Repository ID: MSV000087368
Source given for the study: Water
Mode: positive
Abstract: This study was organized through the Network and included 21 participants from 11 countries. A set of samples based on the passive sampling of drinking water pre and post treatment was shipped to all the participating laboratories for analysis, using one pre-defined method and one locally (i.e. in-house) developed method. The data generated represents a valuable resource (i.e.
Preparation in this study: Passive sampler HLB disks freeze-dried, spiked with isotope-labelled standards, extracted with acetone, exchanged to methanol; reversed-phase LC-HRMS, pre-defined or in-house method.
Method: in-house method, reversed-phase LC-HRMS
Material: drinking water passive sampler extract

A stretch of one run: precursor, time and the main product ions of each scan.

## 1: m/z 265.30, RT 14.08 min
# large (above 20% of base peak)
105.0676, 107.0846, 119.0819, 131.0837, 143.0816, 145.0954, 145.0987, 147.0807, 147.1147, 157.0986, 159.0809, 161.0952, 173.0961, 214.0941

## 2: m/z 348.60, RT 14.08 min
# large (above 20% of base peak)
59.0470, 159.0756, 159.0791, 162.0892, 175.0725, 175.0762, 185.0980, 189.0883, 211.1075, 215.1018, 215.1059, 215.1162, 215.1245, 334.2245

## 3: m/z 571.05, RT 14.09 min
# large (above 20% of base peak)
347.9815, 347.9972, 512.3152, 512.3248, 529.1853, 529.1918, 530.3162, 530.3292, 530.3356, 545.2103, 551.2092, 552.3040, 552.3138, 552.3205

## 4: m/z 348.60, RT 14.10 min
# large (above 20% of base peak)
86.0588, 109.0622, 121.0603, 131.0837, 135.0774, 135.0806, 143.0833, 145.0988, 175.0725, 185.0961, 215.1245, 215.1307, 257.1284, 331.1620

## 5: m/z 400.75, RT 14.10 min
# large (above 20% of base peak)
86.0588, 121.0634, 163.0738, 213.0867, 225.0923, 261.1238, 375.1496, 377.1726, 379.1492, 381.1638, 381.1995, 383.1646, 389.1621, 393.1549

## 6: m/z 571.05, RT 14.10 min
# large (above 20% of base peak)
347.9789, 347.9868, 347.9947, 512.3154, 512.3249, 529.1725, 529.1919, 530.3229, 530.3326, 530.3391, 538.2570, 538.2733, 552.2975, 552.3173

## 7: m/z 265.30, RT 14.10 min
# large (above 20% of base peak)
69.0327, 105.0691, 119.0850, 129.0695, 143.0833, 157.0969, 157.1004, 159.0792, 161.0953, 173.0943, 200.1033, 247.1530, 247.1596, 262.1798

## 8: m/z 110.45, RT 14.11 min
# large (above 20% of base peak)
55.9337, 58.0640, 59.0718, 72.9367, 81.9366
# small (below 20%)
51.0215, 55.0542, 56.9420, 57.9325, 57.9347, 71.9283, 77.0369, 77.0394, 91.0535

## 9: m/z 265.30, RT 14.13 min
# large (above 20% of base peak)
200.1052, 247.1573, 262.1797, 262.1888
# small (below 20%)
105.0662, 119.0850, 173.0942, 228.1355, 229.1396, 229.1481, 232.1330, 248.1626, 263.1809, 263.1923

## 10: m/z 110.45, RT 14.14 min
# large (above 20% of base peak)
55.9337, 58.0640, 59.0718, 72.9355, 77.0369, 81.9366
# small (below 20%)
55.0531, 56.9399, 57.9336, 59.9295, 65.0388, 67.0524, 71.9283, 91.0535

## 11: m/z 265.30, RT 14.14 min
# large (above 20% of base peak)
200.1052, 247.1573, 262.1797
# small (below 20%)
131.0837, 201.1094, 228.1355, 229.1417, 229.1502, 230.1501, 232.1330, 248.1582, 248.1648, 263.1832, 263.1877

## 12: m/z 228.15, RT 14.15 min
# large (above 20% of base peak)
59.0481, 91.0535, 93.0672, 93.0699, 105.0690, 115.0522, 119.0819, 119.0850, 121.0633, 128.0586, 128.0618, 129.0678, 131.0821, 143.0832

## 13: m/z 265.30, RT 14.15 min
# large (above 20% of base peak)
200.1052, 247.1551, 262.1797
# small (below 20%)
201.1094, 201.1153, 214.1208, 228.1355, 229.1417, 229.1502, 230.1501, 232.1308, 232.1351, 248.1582, 263.1809

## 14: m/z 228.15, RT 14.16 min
# large (above 20% of base peak)
55.0532, 91.0535, 93.0686, 105.0676, 115.0508, 115.0538, 117.0683, 119.0835, 121.0634, 129.0663, 129.0694, 131.0837, 133.0990, 143.0833

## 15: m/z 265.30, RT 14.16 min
# large (above 20% of base peak)
200.1052, 247.1552, 262.1798
# small (below 20%)
201.1094, 201.1134, 214.1208, 214.1249, 228.1334, 228.1377, 229.1439, 230.1481, 232.1309, 248.1582, 263.1809

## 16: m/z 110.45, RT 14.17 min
# large (above 20% of base peak)
55.0532, 55.9337, 56.9409, 57.9336, 58.0640, 59.0718, 72.9368, 81.9366
# small (below 20%)
51.0215, 65.0376, 67.0536, 77.0357, 77.0369, 91.0521

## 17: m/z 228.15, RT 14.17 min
# large (above 20% of base peak)
55.0532, 79.0523, 91.0535, 93.0699, 105.0691, 107.0847, 115.0523, 117.0698, 119.0820, 119.0850, 128.0586, 128.0618, 129.0663, 143.0833

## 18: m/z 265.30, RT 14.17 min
# large (above 20% of base peak)
200.1052, 247.1552, 262.1775
# small (below 20%)
201.1034, 201.1094, 201.1134, 228.1377, 228.1419, 229.1396, 229.1439, 229.1503, 232.1330, 248.1582, 263.1832

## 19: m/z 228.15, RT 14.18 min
# large (above 20% of base peak)
55.0532, 77.0370, 79.0536, 91.0522, 93.0686, 98.0583, 105.0677, 115.0508, 119.0851, 121.0634, 129.0663, 131.0838, 145.0988, 154.0815

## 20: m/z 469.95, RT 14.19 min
# large (above 20% of base peak)
86.0588, 98.0583, 98.0610, 192.0945, 192.0984, 192.1023, 277.1498, 277.1568, 360.1941, 445.1833, 445.2337, 445.2396, 445.2574, 459.1601

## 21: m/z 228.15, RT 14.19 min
# large (above 20% of base peak)
77.0382, 79.0536, 91.0535, 93.0686, 105.0677, 115.0508, 117.0684, 119.0836, 121.0650, 129.0679, 131.0838, 143.0833, 145.0988, 157.1005

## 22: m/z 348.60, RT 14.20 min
# large (above 20% of base peak)
98.0569, 124.0740, 138.0865, 143.0833, 159.0775, 161.0953, 166.0852, 173.0925, 173.0962, 209.1276, 245.1048, 251.1351, 251.1418, 321.2130

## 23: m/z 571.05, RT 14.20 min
# large (above 20% of base peak)
511.2294, 516.1454, 518.2271, 522.1944, 524.1918, 529.2213, 549.2403, 566.1315, 569.2926, 569.2993, 569.3060, 569.3127, 569.3194, 569.3261

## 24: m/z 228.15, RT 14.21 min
# large (above 20% of base peak)
55.0532, 77.0382, 79.0524, 91.0535, 93.0700, 105.0691, 115.0523, 119.0820, 119.0851, 121.0634, 128.0587, 129.0663, 131.0838, 143.0833

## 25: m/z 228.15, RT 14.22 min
# large (above 20% of base peak)
55.0532, 77.0382, 79.0524, 91.0535, 93.0686, 105.0691, 107.0833, 109.0623, 115.0538, 119.0851, 128.0603, 129.0695, 131.0854, 159.0810

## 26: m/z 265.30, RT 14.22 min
# large (above 20% of base peak)
95.0469, 105.0677, 119.0836, 131.0838, 147.0825, 159.0793, 185.0943, 200.1034, 200.1073, 247.1487, 247.1531, 247.1619, 262.1777, 262.1822

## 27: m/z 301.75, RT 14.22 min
# large (above 20% of base peak)
83.0485, 105.0677, 107.0833, 109.0608, 119.0820, 135.0791, 137.0606, 147.0774, 155.0817, 163.0739, 173.0962, 187.0726, 209.0891, 231.0607

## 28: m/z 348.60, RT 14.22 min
# large (above 20% of base peak)
245.1070, 321.2130
# small (below 20%)
98.0569, 124.0740, 166.0834, 203.0593, 204.0689, 246.1081, 246.1125, 251.1352, 251.1396, 288.1100, 322.2127, 322.2177

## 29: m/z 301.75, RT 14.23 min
# large (above 20% of base peak)
77.1097, 105.0677, 105.0705, 121.1005, 137.0573, 145.1005, 157.0987, 160.0581, 187.1110, 193.0861, 203.1073, 231.0499, 231.0563, 231.0606

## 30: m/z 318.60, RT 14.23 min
# large (above 20% of base peak)
70.0641, 109.0623, 119.0805, 119.0835, 131.0837, 135.0774, 135.0807, 137.0573, 157.0970, 159.0775, 171.0795, 173.0943, 211.1097, 245.1135

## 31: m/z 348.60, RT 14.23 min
# large (above 20% of base peak)
245.1091, 321.2130
# small (below 20%)
77.1109, 124.0755, 166.0852, 204.0628, 204.0668, 204.0708, 231.0926, 246.1102, 251.1351, 288.1123, 319.1957, 322.2126

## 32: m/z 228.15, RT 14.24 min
# large (above 20% of base peak)
77.0382, 79.0523, 91.0535, 93.0700, 105.0677, 105.0705, 115.0523, 119.0805, 119.0835, 121.0634, 128.0603, 129.0679, 131.0805, 131.0837

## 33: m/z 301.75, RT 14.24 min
# large (above 20% of base peak)
77.1072, 77.1109, 105.0677, 109.0637, 119.0835, 119.0866, 121.0619, 123.0798, 131.0853, 132.0628, 157.1005, 161.0953, 171.1144, 231.0542

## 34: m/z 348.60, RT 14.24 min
# large (above 20% of base peak)
245.1091, 321.2130
# small (below 20%)
77.1109, 124.0740, 203.0613, 204.0648, 204.0688, 204.0748, 231.0905, 231.0947, 246.1102, 288.1099, 319.1957, 322.2151

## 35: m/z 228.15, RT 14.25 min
# large (above 20% of base peak)
55.0532, 77.0370, 79.0536, 91.0535, 93.0699, 105.0662, 117.0653, 117.0683, 119.0575, 119.0850, 128.0618, 129.0679, 131.0853, 145.0971

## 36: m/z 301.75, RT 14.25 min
# large (above 20% of base peak)
77.1097, 105.0676, 119.0820, 123.0782, 124.0739, 133.0650, 147.0807, 157.0987, 161.0970, 163.0720, 197.0941, 199.1076, 231.0541, 231.0627

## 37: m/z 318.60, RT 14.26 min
# large (above 20% of base peak)
87.0436, 89.0604, 105.0691, 133.1022, 143.0833, 145.1005, 157.1004, 159.0774, 161.0953, 169.0984, 173.0943, 187.1129, 189.0864, 245.1113

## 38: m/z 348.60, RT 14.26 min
# large (above 20% of base peak)
245.1091, 321.2129
# small (below 20%)
77.1109, 203.0612, 203.0672, 204.0688, 204.0728, 231.0861, 231.0925, 246.1035, 246.1124, 288.1122, 319.1956, 322.2151

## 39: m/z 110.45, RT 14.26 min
# large (above 20% of base peak)
55.9337, 58.0641, 59.0718, 72.9356, 81.9366
# small (below 20%)
51.0215, 56.9420, 57.9336, 59.9284, 65.0365, 71.9283, 77.0370, 80.0490, 91.0521

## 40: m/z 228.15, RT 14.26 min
# large (above 20% of base peak)
77.0382, 79.0523, 91.0535, 93.0686, 105.0676, 107.0832, 115.0523, 119.0590, 119.0835, 128.0587, 128.0618, 129.0679, 131.0805, 131.0837

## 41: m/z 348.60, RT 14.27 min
# large (above 20% of base peak)
245.1091, 321.2129
# small (below 20%)
77.1109, 135.0774, 151.0745, 203.0632, 204.0688, 231.0925, 245.1179, 246.1102, 288.1027, 288.1075, 288.1122, 322.2126

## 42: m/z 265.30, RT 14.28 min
# large (above 20% of base peak)
105.0677, 119.0836, 121.0990, 123.0830, 129.0679, 135.0791, 143.0817, 145.0988, 155.0834, 157.0987, 159.0757, 197.1080, 199.1116, 257.1307

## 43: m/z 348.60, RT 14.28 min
# large (above 20% of base peak)
245.1048, 321.2105
# small (below 20%)
98.0583, 159.0810, 185.0943, 204.0709, 215.1040, 246.1081, 246.1125, 288.1052, 288.1123, 321.1979, 322.2076, 322.2152

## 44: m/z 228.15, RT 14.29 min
# large (above 20% of base peak)
77.0382, 79.0523, 91.0522, 93.0673, 93.0700, 105.0691, 107.0833, 117.0684, 119.0836, 128.0587, 131.0854, 143.0850, 159.0793, 159.0828

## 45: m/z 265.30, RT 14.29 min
# large (above 20% of base peak)
105.0706, 119.0836, 129.0695, 131.0838, 143.0850, 145.1005, 147.0808, 157.0987, 173.0962, 189.0904, 197.1080, 197.1119, 257.1285, 257.1330

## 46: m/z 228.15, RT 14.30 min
# large (above 20% of base peak)
77.0382, 79.0523, 91.0521, 91.0548, 93.0686, 105.0676, 117.0683, 119.0835, 121.0618, 128.0571, 128.0602, 129.0679, 131.0821, 143.0850

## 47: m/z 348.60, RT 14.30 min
# large (above 20% of base peak)
124.0724, 135.0807, 145.1022, 157.1022, 161.0953, 165.0861, 173.0961, 187.1071, 197.0941, 245.1069, 321.2129, 331.1160, 333.1808, 334.1835

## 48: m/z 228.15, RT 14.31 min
# large (above 20% of base peak)
79.0523, 91.0521, 93.0672, 93.0699, 105.0676, 115.0538, 119.0835, 121.0618, 128.0602, 129.0679, 131.0837, 141.0685, 143.0833, 145.0988

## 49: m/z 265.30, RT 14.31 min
# large (above 20% of base peak)
105.0676, 107.0847, 109.0637, 119.0835, 121.0974, 131.0837, 143.0816, 145.0971, 159.0810, 173.0943, 197.1000, 197.1099, 257.1306, 257.1351

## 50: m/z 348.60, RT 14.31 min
# large (above 20% of base peak)
123.0424, 123.0798, 124.0739, 135.0790, 143.0833, 145.1005, 147.0790, 157.0987, 159.0792, 163.0738, 173.0943, 187.1129, 321.2154, 333.1475

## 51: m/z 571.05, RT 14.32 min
# large (above 20% of base peak)
525.2303, 525.2721, 525.2882, 525.2979, 526.2829, 526.2894, 526.2990, 527.1851, 528.2042, 565.1630
# small (below 20%)
525.2399, 541.2643, 551.1995, 562.2864

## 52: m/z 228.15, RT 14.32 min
# large (above 20% of base peak)
79.0523, 91.0535, 93.0699, 105.0676, 105.0705, 119.0820, 129.0663, 129.0695, 131.0821, 133.0990, 135.0774, 142.0758, 143.0833, 159.0792

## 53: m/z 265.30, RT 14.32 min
# large (above 20% of base peak)
105.0662, 105.0691, 119.0820, 128.0602, 129.0663, 131.0837, 135.0790, 143.0833, 157.0987, 159.0809, 161.0935, 173.0924, 257.1284, 257.1351

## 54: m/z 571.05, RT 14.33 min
# large (above 20% of base peak)
133.0844, 525.2817, 525.2881, 525.3075, 526.2764, 526.2893, 526.2990
# small (below 20%)
515.1729, 520.3223, 525.3139, 526.2056, 527.2012, 541.2414, 541.2740

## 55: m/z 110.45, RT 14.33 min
# large (above 20% of base peak)
55.9327, 58.0641, 59.0729, 72.9356, 81.9366
# small (below 20%)
53.0376, 56.9409, 57.9325, 59.9306, 65.0376, 71.9283, 77.0370, 79.0511, 91.0535

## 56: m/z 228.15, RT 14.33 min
# large (above 20% of base peak)
91.0535, 93.0672, 105.0691, 107.0832, 115.0538, 117.0653, 119.0835, 121.0634, 128.0602, 129.0647, 129.0679, 131.0837, 133.0990, 143.0816

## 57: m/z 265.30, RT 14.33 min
# large (above 20% of base peak)
105.0676, 105.0705, 119.0850, 128.0602, 129.0679, 131.0837, 135.0774, 141.0669, 143.0850, 155.0834, 157.0987, 173.0906, 177.0863, 185.0962

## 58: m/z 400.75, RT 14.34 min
# large (above 20% of base peak)
86.0588, 109.0622, 137.0573, 150.0891, 175.0725, 179.1191, 231.0989, 377.1208, 377.1645, 385.1595, 387.1569, 390.1653, 391.1754, 393.1688

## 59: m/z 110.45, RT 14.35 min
# large (above 20% of base peak)
55.9337, 56.9420, 57.9336, 58.0640, 59.0707, 72.9368, 81.9366
# small (below 20%)
51.0215, 56.9399, 62.9265, 65.0376, 77.0369, 80.0478, 91.0521

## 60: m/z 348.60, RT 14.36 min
# large (above 20% of base peak)
105.0705, 107.0832, 109.0637, 135.0774, 155.0798, 161.0917, 161.0952, 173.0961, 201.0895, 215.0895, 215.0977, 229.1205, 231.1074, 245.1222

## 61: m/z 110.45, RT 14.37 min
# large (above 20% of base peak)
55.9337, 58.0641, 59.0729, 72.9368, 81.9366
# small (below 20%)
53.0376, 55.0532, 56.9420, 57.9336, 62.9277, 65.0376, 77.0370, 79.0536, 91.0535

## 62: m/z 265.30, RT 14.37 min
# large (above 20% of base peak)
91.0521, 105.0676, 117.0668, 119.0835, 128.0602, 131.0837, 143.0850, 145.0633, 145.0988, 155.0851, 157.0987, 159.0774, 173.0943, 260.1606

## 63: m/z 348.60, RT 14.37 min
# large (above 20% of base peak)
147.0790, 159.0810, 163.0738, 169.0984, 173.0924, 173.0961, 187.1109, 189.0884, 195.0810, 213.0888, 215.0854, 215.0916, 227.1062, 245.1267

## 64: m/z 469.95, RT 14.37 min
# large (above 20% of base peak)
86.0601, 322.2554, 435.3329, 435.3417, 437.1450, 445.1506, 453.3244, 453.3454, 453.3543, 454.3383, 454.3503, 458.2278, 459.1930, 461.1988

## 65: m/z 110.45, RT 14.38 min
# large (above 20% of base peak)
55.9337, 57.9336, 58.0641, 59.0729, 72.9368, 81.9366
# small (below 20%)
51.0225, 55.0532, 56.9409, 62.9277, 71.9272, 77.0370, 91.0508, 91.0535

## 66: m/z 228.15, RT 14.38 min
# large (above 20% of base peak)
55.0542, 79.0536, 91.0521, 91.0548, 93.0699, 105.0691, 107.0847, 119.0820, 119.0851, 121.0634, 128.0587, 129.0663, 131.0837, 142.0758

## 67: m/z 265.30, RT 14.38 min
# large (above 20% of base peak)
105.0691, 119.0835, 129.0663, 129.0695, 131.0837, 135.0790, 143.0816, 145.0971, 145.1005, 157.0969, 157.1022, 159.0810, 173.0924, 185.0962

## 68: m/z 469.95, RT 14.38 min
# large (above 20% of base peak)
209.1661, 322.2428, 322.2478, 322.2529, 435.3270, 435.3329, 435.3475, 453.3424, 453.3543, 454.3413, 454.3473
# small (below 20%)
114.0890, 436.3411, 454.3533

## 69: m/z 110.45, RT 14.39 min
# large (above 20% of base peak)
55.9337, 57.9336, 58.0641, 59.0718, 72.9356, 81.9366
# small (below 20%)
51.0215, 56.9420, 59.9306, 62.9277, 65.0376, 77.0382, 91.0521, 91.0548

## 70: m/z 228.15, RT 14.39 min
# large (above 20% of base peak)
55.0532, 77.0370, 79.0523, 91.0535, 93.0686, 105.0691, 107.0832, 117.0683, 119.0835, 128.0603, 129.0679, 131.0837, 143.0833, 145.0971

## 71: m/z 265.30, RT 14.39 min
# large (above 20% of base peak)
105.0662, 105.0691, 109.0652, 117.0683, 119.0851, 129.0679, 131.0837, 145.1005, 157.0987, 159.0810, 161.0935, 173.0980, 203.1053, 260.1651

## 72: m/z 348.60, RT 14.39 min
# large (above 20% of base peak)
119.0820, 135.0774, 135.0807, 159.0792, 173.0943, 177.0882, 185.0981, 187.1129, 199.1116, 211.1076, 227.1062, 245.1223, 245.1267, 332.1847

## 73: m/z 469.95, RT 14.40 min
# large (above 20% of base peak)
322.2453, 322.2504, 435.3300, 453.3424, 454.3413, 454.3503
# small (below 20%)
114.0890, 209.1621, 226.1910, 322.2378, 322.2604, 436.3235, 436.3294, 436.3382

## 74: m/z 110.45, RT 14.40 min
# large (above 20% of base peak)
55.9337, 57.9347, 58.0641, 59.0718, 72.9356, 77.0370, 81.9366
# small (below 20%)
51.0225, 56.9420, 65.0376, 71.9272, 80.0478, 91.0535, 91.0562

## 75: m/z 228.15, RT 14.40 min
# large (above 20% of base peak)
77.0370, 82.0624, 82.0650, 86.0588, 91.0535, 91.0562, 93.0699, 105.0662, 105.0691, 115.0508, 119.0835, 122.0587, 143.0850, 178.1228

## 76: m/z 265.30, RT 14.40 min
# large (above 20% of base peak)
105.0676, 119.0835, 129.0679, 131.0837, 135.0790, 145.1022, 147.0756, 157.0969, 159.0774, 159.0827, 173.0924, 173.0961, 260.1584, 260.1629

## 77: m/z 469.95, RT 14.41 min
# large (above 20% of base peak)
322.2504, 435.3329, 453.3454, 454.3503
# small (below 20%)
114.0890, 209.1621, 209.1661, 322.2403, 435.3124, 435.3475, 436.3323, 436.3411, 436.3499, 454.3563

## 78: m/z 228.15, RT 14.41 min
# large (above 20% of base peak)
79.0523, 82.0637, 86.0588, 91.0521, 91.0548, 93.0686, 105.0676, 105.0705, 119.0835, 122.0586, 129.0678, 131.0837, 137.0802, 178.1190

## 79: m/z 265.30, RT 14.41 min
# large (above 20% of base peak)
105.0662, 105.0690, 119.0835, 129.0646, 131.0853, 143.0816, 145.0987, 155.0816, 157.0969, 157.1004, 159.0791, 161.0934, 173.0942, 185.0904

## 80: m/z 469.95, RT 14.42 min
# large (above 20% of base peak)
322.2452, 435.3327, 435.3386, 453.3423, 454.3472
# small (below 20%)
114.0905, 209.1559, 209.1640, 226.1910, 322.2553, 436.3322, 436.3380, 454.3382, 454.3621

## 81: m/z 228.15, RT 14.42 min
# large (above 20% of base peak)
77.0369, 79.0535, 91.0535, 93.0686, 105.0690, 117.0668, 119.0835, 121.0618, 122.0571, 128.0602, 129.0694, 131.0853, 145.0987, 178.1190

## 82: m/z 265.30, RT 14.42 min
# large (above 20% of base peak)
83.0484, 105.0676, 105.0705, 119.0820, 119.0865, 128.0602, 129.0662, 131.0837, 143.0849, 145.0649, 145.1004, 155.0833, 159.0809, 173.0905

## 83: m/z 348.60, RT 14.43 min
# large (above 20% of base peak)
135.0790, 161.0934, 173.0979, 187.0725, 197.0940, 211.1075, 241.1251, 245.1222, 245.1266, 331.1466, 333.1628, 343.1508, 345.1406, 345.1693

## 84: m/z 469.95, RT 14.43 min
# large (above 20% of base peak)
322.2477, 435.3327, 453.3423, 453.3512, 454.3412, 454.3472
# small (below 20%)
114.0875, 209.1620, 209.1681, 322.2427, 436.3293, 436.3380, 454.3531, 454.3591

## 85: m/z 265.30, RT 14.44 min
# large (above 20% of base peak)
91.0522, 105.0662, 105.0720, 107.0833, 119.0836, 128.0603, 128.0635, 143.0833, 145.1005, 155.0834, 157.0987, 161.0935, 173.0980, 187.1129

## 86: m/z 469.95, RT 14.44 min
# large (above 20% of base peak)
435.3301, 435.3359, 453.3425
# small (below 20%)
114.0906, 209.1601, 209.1662, 322.2479, 435.3506, 436.3295, 436.3354, 454.3414, 454.3474, 454.3564, 463.2000

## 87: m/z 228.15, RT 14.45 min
# large (above 20% of base peak)
77.0382, 91.0522, 93.0673, 105.0691, 115.0523, 119.0820, 119.0851, 128.0571, 128.0603, 129.0695, 131.0821, 131.0854, 145.1005, 170.1041

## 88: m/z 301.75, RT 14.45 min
# large (above 20% of base peak)
86.0588, 95.0483, 98.0582, 124.0740, 216.0770, 216.0832
# small (below 20%)
131.0243, 131.0275, 135.0791, 173.0943, 175.0726, 197.0941, 218.0730, 218.0771

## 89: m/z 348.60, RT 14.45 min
# large (above 20% of base peak)
119.0836, 135.0791, 151.0746, 153.0898, 157.1005, 161.0935, 173.0925, 173.0980, 175.0726, 187.1072, 203.1033, 203.1073, 245.1180, 331.1647

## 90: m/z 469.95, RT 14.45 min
# large (above 20% of base peak)
86.0575, 86.0601, 151.0728, 435.3301, 435.3389, 438.1907, 445.1833, 447.1880, 449.1525, 453.3276, 453.3425, 453.3575, 454.3444, 461.1687

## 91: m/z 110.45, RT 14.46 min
# large (above 20% of base peak)
55.9337, 58.0651, 59.0718, 72.9368, 77.0370, 81.9366
# small (below 20%)
51.0215, 56.9409, 57.9347, 59.9284, 65.0376, 71.9283, 80.0478, 91.0521
